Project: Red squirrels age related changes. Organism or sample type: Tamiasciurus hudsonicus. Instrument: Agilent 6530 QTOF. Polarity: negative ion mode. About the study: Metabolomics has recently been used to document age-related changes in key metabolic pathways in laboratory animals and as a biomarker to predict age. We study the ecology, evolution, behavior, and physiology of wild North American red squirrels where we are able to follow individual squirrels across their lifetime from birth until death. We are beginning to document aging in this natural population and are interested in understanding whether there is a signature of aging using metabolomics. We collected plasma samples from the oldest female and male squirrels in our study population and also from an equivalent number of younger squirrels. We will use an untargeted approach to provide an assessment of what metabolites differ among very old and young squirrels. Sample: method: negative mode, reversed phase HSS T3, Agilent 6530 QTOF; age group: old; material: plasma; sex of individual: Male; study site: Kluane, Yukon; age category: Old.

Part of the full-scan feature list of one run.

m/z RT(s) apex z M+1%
741.541 1446 1.9e3 1 37
653.585 1447 2.4e3 1 42
807.529 1447 1.8e3 - -
786.511 1447 2.1e3 1 58
864.529 1447 2.0e3 1 55
942.546 1448 2.4e3 1 56
812.545 1448 1.2e4 1 47
880.534 1448 2.1e3 1 56
986.535 1449 3.5e3 1 50
590.492 1449 3.1e3 1 51
362.946 1449 2.4e3 1 38
163.897 1449 2.2e3 - -
784.551 1449 2.0e3 1 40
119.908 1449 1.7e3 - -
600.521 1449 1.2e4 1 40
908.518 1449 2.7e3 1 47
788.975 1450 8.9e3 1 20
491.360 1450 7.6e3 1 41
696.497 1451 1.7e3 1 59
512.281 1451 3.0e3 1 49
468.255 1452 1.1e4 1 37
568.494 1452 2.5e3 1 50
487.259 1452 8.6e3 1 29
781.585 1452 8.0e3 1 51
792.518 1452 6.0e3 1 44
385.332 1452 2.7e3 1 32
701.641 1452 2.3e3 1 48
700.492 1452 1.9e3 1 49
720.497 1454 5.5e3 1 48
806.500 1454 2.2e3 1 42
773.579 1455 6.6e3 1 45
868.533 1455 1.2e4 1 47
134.866 1455 2.8e3 - -
858.509 1455 2.3e3 1 57
936.519 1456 3.1e3 1 49
841.551 1456 1.8e3 1 75
173.957 1456 4.9e3 - -
619.289 1456 4.0e3 - -
362.947 1457 2.9e3 1 31
163.898 1457 2.4e3 - -
119.908 1457 1.9e3 - -
348.949 1457 1.8e3 1 32
776.544 1457 4.5e3 1 45
231.931 1457 3.3e3 - -
595.289 1457 3.2e3 - -
365.343 1457 2.8e3 1 26
884.521 1457 2.7e3 1 74
203.972 1457 2.2e3 - -
900.570 1457 1.8e3 1 64
962.534 1458 3.9e3 1 52
810.565 1458 2.1e3 1 50
956.516 1458 1.7e3 1 56
740.526 1459 4.5e3 - -
684.498 1459 2.4e3 1 46
732.499 1460 3.7e3 1 49
159.947 1460 1.8e3 - -
918.548 1461 8.8e3 1 53
840.532 1461 8.4e3 1 50
293.179 1461 2.4e3 1 18
944.565 1461 1.9e3 1 52
986.535 1461 1.8e3 1 50
761.581 1462 6.4e3 - -
866.548 1462 1.8e3 1 67
920.558 1462 2.6e3 1 45
770.514 1463 8.1e3 1 55
814.560 1463 4.4e3 1 51
477.304 1463 2.0e3 1 44
912.506 1464 1.8e3 1 61
708.498 1465 7.3e3 1 48
772.532 1468 5.1e3 1 69
684.496 1468 1.8e3 1 55
888.508 1469 1.9e3 1 65
862.446 1469 1.8e3 1 52
722.513 1469 1.2e4 1 47
782.497 1469 1.9e3 1 42
572.483 1470 6.4e3 1 39
726.509 1470 5.2e3 1 45
870.549 1470 1.1e4 1 47
814.560 1470 1.0e4 1 51
507.274 1470 2.3e3 1 40
134.869 1470 1.8e3 - -
836.582 1471 4.0e3 1 55
938.528 1471 2.3e3 1 53
231.932 1471 2.2e3 - -
710.514 1472 7.9e3 1 44
967.004 1472 1.9e3 - -
920.564 1472 9.0e3 1 59
353.342 1473 3.2e3 1 25
832.520 1473 2.2e3 - -
173.927 1474 8.7e3 - -
776.528 1474 3.9e3 1 54
790.557 1474 3.6e3 1 44
134.867 1474 2.3e3 - -
686.513 1475 2.3e3 1 53
760.529 1475 1.8e3 - -
725.532 1475 2.7e3 1 39
786.566 1475 2.5e3 - -
698.513 1476 9.1e3 1 55
558.303 1478 2.1e3 1 53
864.577 1479 3.1e3 1 60
964.552 1479 2.4e3 1 62
159.948 1479 1.7e3 - -
608.526 1480 7.2e3 1 44
843.576 1480 4.7e3 - -
128.950 1480 3.9e3 - -
473.399 1480 3.5e3 1 37
134.865 1480 3.4e3 - -
132.867 1480 2.7e3 - -
598.498 1480 2.7e3 1 33
526.277 1480 2.0e3 - -
519.404 1480 1.8e3 1 26
339.200 1481 1.1e4 - -
777.560 1481 7.8e3 - -
808.518 1481 7.5e3 1 50
815.537 1481 4.2e3 - -
504.252 1481 3.1e3 - -
98.939 1481 2.9e3 - -
488.279 1481 2.6e3 - -
886.544 1481 2.5e3 - -
920.565 1481 2.5e3 1 55
530.273 1481 1.9e3 - -
215.033 1481 1.9e3 - -
505.254 1481 1.7e3 - -
736.527 1481 8.2e3 1 46
179.055 1481 6.4e3 - -
119.036 1481 6.2e3 - -
621.305 1481 6.1e3 1 33
148.929 1481 3.0e3 - -
337.205 1481 2.9e3 - -
507.272 1481 2.9e3 1 24
760.530 1481 2.7e3 1 73
806.553 1481 2.7e3 - -
386.236 1481 2.6e3 - -
755.542 1481 2.6e3 1 51
136.895 1481 2.4e3 - -
800.558 1481 2.3e3 1 69
194.925 1481 2.2e3 - -
739.512 1481 2.2e3 - -
477.304 1481 2.0e3 - -
393.168 1481 2.0e3 - -
861.547 1481 1.9e3 - -
403.172 1481 1.8e3 - -
796.527 1481 1.7e3 1 80
845.551 1481 1.7e3 - -
483.274 1482 1.2e4 1 27
734.514 1482 1.1e4 1 47
833.521 1482 8.8e3 1 48
647.446 1482 5.6e3 1 37
192.928 1482 4.9e3 - -
832.531 1482 4.5e3 - -
883.538 1482 4.0e3 - -
714.516 1482 3.9e3 - -
255.233 1482 3.7e3 1 21
225.061 1482 3.5e3 - -
283.264 1482 3.4e3 1 24
110.976 1482 3.1e3 - -
323.220 1482 3.1e3 - -
512.282 1482 3.0e3 - -
885.558 1482 3.0e3 - -
887.559 1482 3.0e3 - -
351.251 1482 2.8e3 1 23
798.589 1482 2.7e3 1 62
789.550 1482 2.7e3 - -
744.550 1482 2.6e3 1 56
557.457 1482 2.5e3 1 31
190.928 1482 2.3e3 - -
857.523 1482 2.3e3 - -
796.516 1482 2.2e3 - -
788.538 1482 2.0e3 - -
391.288 1482 2.0e3 1 34
421.227 1482 1.9e3 - -
431.192 1482 1.9e3 - -
293.179 1482 1.8e3 - -
180.899 1482 1.8e3 - -
804.559 1482 1.8e3 - -
533.290 1482 1.8e3 - -
674.513 1482 1.7e3 1 51
768.553 1482 7.3e3 1 44
821.545 1482 3.8e3 1 38
307.195 1482 2.9e3 1 22
340.204 1482 2.4e3 - -
858.520 1482 2.3e3 1 78
888.518 1482 2.1e3 - -
452.279 1482 2.0e3 - -
771.530 1482 1.7e3 - -
812.580 1483 1.1e4 1 44
574.497 1483 1.0e4 1 40
870.445 1483 4.3e3 - -
478.296 1483 4.0e3 1 29
868.566 1483 3.5e3 1 62
132.936 1483 3.2e3 - -
872.451 1483 3.2e3 1 49
870.550 1483 2.8e3 - -
906.597 1483 2.8e3 - -
763.564 1483 2.2e3 - -
691.533 1483 1.9e3 1 56
916.619 1483 1.8e3 1 66
770.539 1483 1.7e3 - -
562.297 1483 4.8e3 1 36
136.891 1483 2.2e3 - -
